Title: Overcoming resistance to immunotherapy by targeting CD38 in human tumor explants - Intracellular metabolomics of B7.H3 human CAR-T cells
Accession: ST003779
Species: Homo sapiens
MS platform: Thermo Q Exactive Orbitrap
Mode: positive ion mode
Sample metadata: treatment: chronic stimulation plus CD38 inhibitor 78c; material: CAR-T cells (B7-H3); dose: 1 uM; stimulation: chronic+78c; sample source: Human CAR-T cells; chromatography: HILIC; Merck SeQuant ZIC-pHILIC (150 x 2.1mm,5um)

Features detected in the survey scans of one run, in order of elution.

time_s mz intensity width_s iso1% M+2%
98 770.604 1.6e6 14 42 -
98 766.536 1.5e6 14 39 -
98 772.620 1.5e6 16 48 23
98 772.584 1.4e6 15 51 -
98 778.574 1.4e6 16 41 -
98 627.535 1.2e6 13 44 -
98 780.553 1.2e6 13 48 -
98 790.572 1.2e6 14 50 -
98 774.543 1.2e6 14 55 -
98 389.112 1.1e6 12 30 -
98 792.553 1.0e6 14 43 -
98 794.569 9.8e5 15 51 -
98 822.636 9.2e5 13 42 -
98 800.616 8.8e5 18 48 29
98 663.455 8.6e5 13 58 -
98 722.509 8.6e5 14 40 -
98 719.579 8.0e5 18 60 -
98 84.509 7.9e5 14 - -
98 860.616 7.8e5 13 67 -
98 184.073 7.2e5 17 - -
98 463.131 7.1e5 10 - -
98 87.400 6.7e5 14 - -
98 816.592 6.6e5 10 50 -
98 730.539 6.5e5 12 41 -
98 850.250 6.0e5 12 75 74
98 811.665 5.9e5 18 49 -
98 756.553 5.9e5 14 49 -
98 745.557 5.6e5 17 - -
98 840.645 5.4e5 16 59 -
98 858.600 5.4e5 12 - -
98 738.543 5.3e5 16 52 -
98 862.630 5.3e5 13 52 -
98 856.585 5.3e5 10 48 -
98 880.590 5.0e5 10 64 -
98 480.158 4.9e5 12 - -
98 830.568 4.5e5 8 53 -
98 692.558 4.3e5 16 - -
98 610.184 4.3e5 13 - -
98 445.120 4.2e5 9 - -
98 814.562 4.1e5 12 62 -
98 864.648 4.1e5 13 - -
98 854.574 4.0e5 14 49 -
98 90.066 3.8e5 14 - -
98 341.305 3.7e5 13 - -
98 89.842 3.7e5 12 - -
98 712.527 3.6e5 12 - -
98 824.615 3.6e5 16 - -
98 84.620 3.6e5 16 - -
98 87.511 3.1e5 12 - -
98 823.604 2.8e5 12 - -
98 754.537 2.7e5 13 - -
98 890.583 2.7e5 9 - -
98 702.540 2.6e5 8 - -
98 635.455 2.6e5 8 - -
98 772.525 2.5e5 9 - -
98 86.952 2.5e5 10 - -
98 638.571 2.3e5 8 - -
98 89.841 2.3e5 9 - -
98 87.510 2.3e5 10 - -
99 744.591 1.9e6 18 61 -
99 774.599 1.5e6 15 51 -
99 629.188 1.4e6 13 47 18
99 371.101 1.4e6 12 25 -
99 554.176 1.1e6 12 58 35
99 223.064 1.1e6 14 - -
99 716.559 1.0e6 14 41 -
99 706.539 9.2e5 13 41 -
99 538.520 7.7e5 15 - -
99 796.583 7.4e5 15 62 -
99 780.588 7.2e5 18 49 -
99 764.558 6.7e5 13 50 -
99 590.427 5.6e5 14 - -
99 798.599 5.4e5 17 72 -
99 504.324 5.2e5 13 38 -
99 718.538 5.1e5 15 - -
99 84.507 4.9e5 16 - -
99 480.316 4.7e5 9 - -
99 778.231 4.4e5 12 68 -
99 87.398 4.2e5 14 - -
99 824.651 4.1e5 15 - -
99 742.574 3.9e5 14 60 -
99 662.572 3.9e5 12 - -
99 740.558 3.7e5 15 - -
99 455.335 3.6e5 15 - -
99 924.269 3.6e5 12 78 75
99 804.553 3.5e5 12 - -
99 764.521 3.4e5 10 - -
99 502.374 3.3e5 13 - -
99 603.535 3.3e5 12 - -
99 611.158 3.2e5 12 - -
99 820.585 3.0e5 10 - -
99 536.166 2.9e5 9 - -
99 743.641 2.8e5 9 - -
99 644.561 2.7e5 10 - -
99 460.294 2.5e5 8 - -
99 685.203 2.4e5 12 - -
99 531.275 2.3e5 8 - -
100 705.586 1.2e6 20 - -
100 297.082 1.1e6 12 - -
100 450.379 9.0e5 14 35 -
100 190.072 4.4e5 10 - -
100 689.559 3.8e5 16 - -
100 720.555 3.6e5 12 - -
100 612.187 3.4e5 13 - -
100 401.342 3.1e5 16 - -
100 355.070 2.8e5 9 - -
100 433.352 2.8e5 12 - -
100 380.337 2.3e5 9 - -
101 718.574 2.0e6 17 - -
101 452.284 7.2e5 12 - -
101 822.600 4.4e5 17 - -
101 728.558 3.0e5 12 - -
101 468.390 2.5e5 17 - -
101 464.132 2.4e5 12 - -
101 742.538 2.3e5 7 - -
103 714.605 1.9e6 12 41 -
103 813.684 1.7e6 22 51 21
103 387.311 1.6e6 14 24 -
103 701.559 1.5e6 17 39 -
103 744.554 1.1e6 20 - -
103 735.573 8.6e5 20 - -
103 678.479 7.8e5 10 30 -
103 405.321 7.7e5 14 - -
103 313.274 6.6e5 16 - -
103 634.453 5.8e5 14 - -
103 742.635 5.7e5 9 - -
103 546.401 5.6e5 14 - -
103 390.321 4.3e5 16 - -
103 713.609 4.1e5 9 - -
103 684.202 3.7e5 14 - -
103 748.580 3.6e5 21 - -
103 331.284 3.1e5 16 - -
103 799.639 3.0e5 15 - -
103 458.348 2.8e5 14 - -
103 353.267 2.8e5 14 - -
103 731.606 2.7e5 22 - -
103 842.661 2.6e5 16 - -
103 690.541 2.6e5 13 - -
103 359.316 2.6e5 7 - -
103 78.174 2.4e5 14 - -
103 730.574 2.3e5 14 - -
103 322.078 2.3e5 13 - -
104 422.348 2.1e6 15 29 -
104 399.251 2.0e6 15 24 -
104 686.574 1.8e6 10 45 17
104 427.303 9.2e5 18 31 -
104 770.502 6.8e5 12 54 -
104 355.284 6.7e5 15 - -
104 675.543 5.3e5 18 - -
104 685.578 4.9e5 8 - -
104 457.239 4.5e5 18 - -
104 383.331 3.2e5 15 - -
104 729.591 3.2e5 18 - -
104 706.593 3.1e5 21 - -
104 798.535 3.1e5 14 - -
104 373.295 3.0e5 13 - -
104 572.335 2.6e5 14 - -
104 717.591 2.5e5 14 - -
104 385.347 2.4e5 15 - -
105 441.208 1.3e6 16 26 -
105 345.264 9.5e5 14 - -
105 397.201 7.9e5 16 30 -
105 520.509 5.7e5 18 36 -
105 107.086 5.2e5 21 - -
105 404.301 4.1e5 13 - -
105 133.065 3.4e5 15 - -
105 369.263 3.4e5 15 - -
105 398.241 3.4e5 21 - -
105 357.147 3.3e5 10 - -
105 322.201 3.1e5 16 - -
105 488.301 3.1e5 9 - -
105 448.329 2.8e5 22 - -
105 424.364 2.4e5 10 - -
106 362.290 1.2e6 14 19 -
106 473.265 8.5e5 14 33 -
106 331.002 5.3e5 13 - -
106 440.213 3.2e5 14 - -
106 505.412 3.1e5 9 - -
106 395.277 2.3e5 10 - -
107 135.081 2.2e6 15 - -
107 343.154 9.7e5 15 23 -
107 275.113 7.3e5 12 - -
107 487.281 5.9e5 9 - -
107 335.219 4.0e5 22 - -
107 295.227 3.6e5 16 - -
107 313.237 2.9e5 20 - -
107 77.038 2.8e5 10 - -
107 105.070 2.6e5 15 - -
107 279.232 2.5e5 9 - -
107 530.289 2.4e5 14 - -
107 271.227 2.4e5 14 - -
107 343.132 2.3e5 9 - -
108 98.071 2.0e6 7 - -
108 360.181 1.4e6 14 29 -
108 101.071 1.3e6 7 - -
108 97.076 1.1e6 6 - -
108 295.118 6.9e5 16 - -
108 519.186 5.2e5 15 - -
108 297.242 2.8e5 20 - -
109 434.245 1.4e6 15 - -
